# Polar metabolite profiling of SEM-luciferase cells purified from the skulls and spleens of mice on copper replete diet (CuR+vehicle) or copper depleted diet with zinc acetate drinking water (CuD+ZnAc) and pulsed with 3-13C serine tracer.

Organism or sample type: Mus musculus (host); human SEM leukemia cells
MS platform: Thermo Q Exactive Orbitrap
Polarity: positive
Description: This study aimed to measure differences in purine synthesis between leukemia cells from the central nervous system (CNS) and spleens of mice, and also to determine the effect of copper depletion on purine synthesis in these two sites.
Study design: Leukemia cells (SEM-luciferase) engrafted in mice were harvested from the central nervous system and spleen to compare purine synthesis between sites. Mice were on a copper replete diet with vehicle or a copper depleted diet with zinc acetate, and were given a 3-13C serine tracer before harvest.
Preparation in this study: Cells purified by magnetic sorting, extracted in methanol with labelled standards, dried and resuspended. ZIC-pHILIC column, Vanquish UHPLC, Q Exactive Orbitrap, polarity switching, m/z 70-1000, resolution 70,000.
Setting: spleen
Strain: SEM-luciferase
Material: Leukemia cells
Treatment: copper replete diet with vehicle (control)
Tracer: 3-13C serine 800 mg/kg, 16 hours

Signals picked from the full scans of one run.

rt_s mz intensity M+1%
707 191.066 1.9e5 -
707 541.949 1.7e5 -
707 647.930 1.4e5 -
707 426.967 1.2e5 -
707 570.923 1.1e5 -
707 370.149 1.1e5 -
707 605.889 1.0e5 -
708 698.939 8.8e5 35
708 298.047 5.9e5 -
708 152.056 5.4e5 -
708 278.003 2.3e5 -
708 235.052 1.4e5 -
708 253.061 1.1e5 -
708 96.080 1.1e5 -
708 283.181 9.5e4 -
709 404.987 7.7e5 16
709 993.283 3.4e5 -
709 97.027 1.8e5 -
709 949.946 1.3e5 -
711 524.922 1.4e6 -
711 565.949 1.3e6 26
711 528.892 6.4e5 33
711 621.907 3.6e5 -
711 604.888 3.3e5 -
711 406.076 2.5e5 -
711 990.891 1.9e5 -
711 533.354 1.2e5 -
711 522.899 1.1e5 -
711 422.070 1.0e5 -
711 165.018 9.9e4 -
711 123.080 9.8e4 -
711 102.091 9.4e4 -
711 228.119 9.4e4 -
711 172.188 9.1e4 -
712 422.014 6.9e5 -
712 243.021 5.7e5 -
712 309.997 5.4e5 -
712 569.920 3.8e5 -
712 292.972 3.6e5 -
712 454.998 3.3e5 36
712 325.029 2.5e5 -
712 526.920 2.0e5 -
712 379.051 1.2e5 -
712 353.308 1.1e5 -
712 546.904 1.0e5 -
712 435.954 1.0e5 -
712 181.060 1.0e5 -
712 758.537 9.6e4 -
712 333.031 8.8e4 -
713 828.560 6.1e5 -
713 225.013 3.9e5 -
713 97.028 3.4e5 -
713 712.187 2.9e5 -
713 153.040 2.7e5 -
713 176.994 2.5e5 -
713 236.994 1.6e5 -
713 213.014 1.6e5 -
713 368.297 1.1e5 -
713 413.974 1.1e5 -
713 396.177 9.2e4 -
714 285.197 9.0e4 -
715 387.012 2.8e5 -
715 240.239 1.1e5 -
715 665.430 9.4e4 -
716 345.034 3.1e5 -
716 178.070 1.1e5 -
718 828.059 1.0e6 78
718 378.048 8.1e5 -
718 127.038 2.1e5 -
718 264.064 2.0e5 -
718 322.021 1.6e5 -
718 205.153 1.3e5 -
718 184.080 1.2e5 -
718 271.219 9.1e4 -
718 192.050 8.9e4 -
718 267.962 8.7e4 -
719 340.987 1.1e6 9
719 606.050 1.1e6 24
719 180.086 9.3e5 -
719 383.003 7.6e5 16
719 505.039 2.8e5 -
719 308.079 2.3e5 -
719 168.989 1.4e5 -
719 166.070 1.3e5 -
719 126.021 1.3e5 -
719 171.076 1.3e5 -
719 823.732 1.1e5 -
719 295.143 1.0e5 -
719 823.897 1.0e5 -
719 184.066 9.1e4 -
719 118.090 8.8e4 -
720 196.060 1.5e5 -
720 242.207 9.2e4 -
721 176.139 6.9e5 -
721 398.974 1.6e5 -
721 356.059 1.4e5 -
721 269.203 1.2e5 -
721 706.480 1.1e5 -
721 184.064 1.1e5 -
721 198.075 1.0e5 -
721 181.990 9.7e4 -
721 85.076 9.2e4 -
722 827.892 7.6e5 -
722 322.979 7.3e5 -
722 243.959 4.9e5 -
722 362.969 2.9e5 -
722 206.053 2.9e5 -
722 437.067 2.8e5 -
722 288.939 2.6e5 -
722 304.012 2.3e5 -
722 234.072 1.7e5 -
722 364.187 1.7e5 -
722 266.043 1.6e5 -
722 283.984 1.4e5 -
722 823.396 1.4e5 -
722 831.060 1.4e5 -
722 284.982 1.4e5 -
722 249.018 1.2e5 -
722 310.919 1.1e5 -
722 219.054 1.1e5 -
722 267.188 1.1e5 -
722 477.056 9.9e4 -
722 124.999 9.6e4 -
722 184.132 8.7e4 -
723 298.176 3.8e5 -
723 828.727 3.3e5 -
723 993.083 1.6e5 -
723 76.039 1.0e5 -
723 198.036 1.0e5 -
725 147.112 1.3e5 -
725 89.107 1.0e5 -
725 277.190 9.7e4 -
725 228.119 9.4e4 -
725 210.183 9.1e4 -
726 627.167 3.5e5 23
726 472.311 9.4e4 -
727 621.034 1.1e5 -
727 352.987 1.0e5 -
727 175.180 9.8e4 -
728 427.063 1.4e5 -
730 546.954 1.2e6 23
730 564.965 6.0e5 24
730 527.909 4.9e5 26
731 522.955 5.6e5 18
731 618.166 1.8e5 -
731 324.045 1.6e5 -
731 603.903 1.3e5 -
731 340.012 1.3e5 -
733 214.645 1.2e5 -
733 436.317 9.3e4 -
733 432.362 9.1e4 -
734 404.003 6.3e5 -
734 486.034 3.7e5 21
734 548.955 1.7e5 -
734 480.069 1.5e5 -
734 288.073 1.0e5 -
734 289.057 9.9e4 -
735 402.066 8.7e5 13
735 263.080 8.2e5 11
735 344.033 2.6e5 -
735 351.135 2.5e5 -
735 640.011 1.4e5 -
735 252.066 1.2e5 -
736 328.061 1.2e6 14
736 364.130 1.0e5 -
736 463.046 8.9e4 -
737 407.021 3.9e5 -
737 712.473 1.2e5 -
740 618.291 1.2e5 -
741 140.070 9.3e4 -
742 369.231 1.2e6 21
743 185.128 2.2e5 -
743 614.982 1.6e5 -
743 535.973 1.1e5 -
743 533.354 9.0e4 -
744 424.079 8.9e5 18
744 118.090 1.0e5 -
744 446.058 8.9e4 -
747 710.760 1.2e5 -
748 357.233 6.3e5 -
751 358.236 1.2e5 -
751 993.283 9.1e4 -
752 334.063 1.7e5 -
752 119.085 1.7e5 -
755 192.142 1.8e5 -
755 298.085 9.3e4 -
758 119.085 1.9e5 -
758 446.069 1.5e5 -
758 112.087 1.2e5 -
758 614.450 9.2e4 -
758 172.188 8.9e4 -
759 710.618 1.2e5 -
759 370.149 1.0e5 -
759 150.127 9.6e4 -
759 363.039 8.7e4 -
761 115.086 9.6e5 -
761 137.070 6.3e5 -
761 70.065 1.8e5 -
761 386.073 1.4e5 -
761 240.239 9.0e4 -
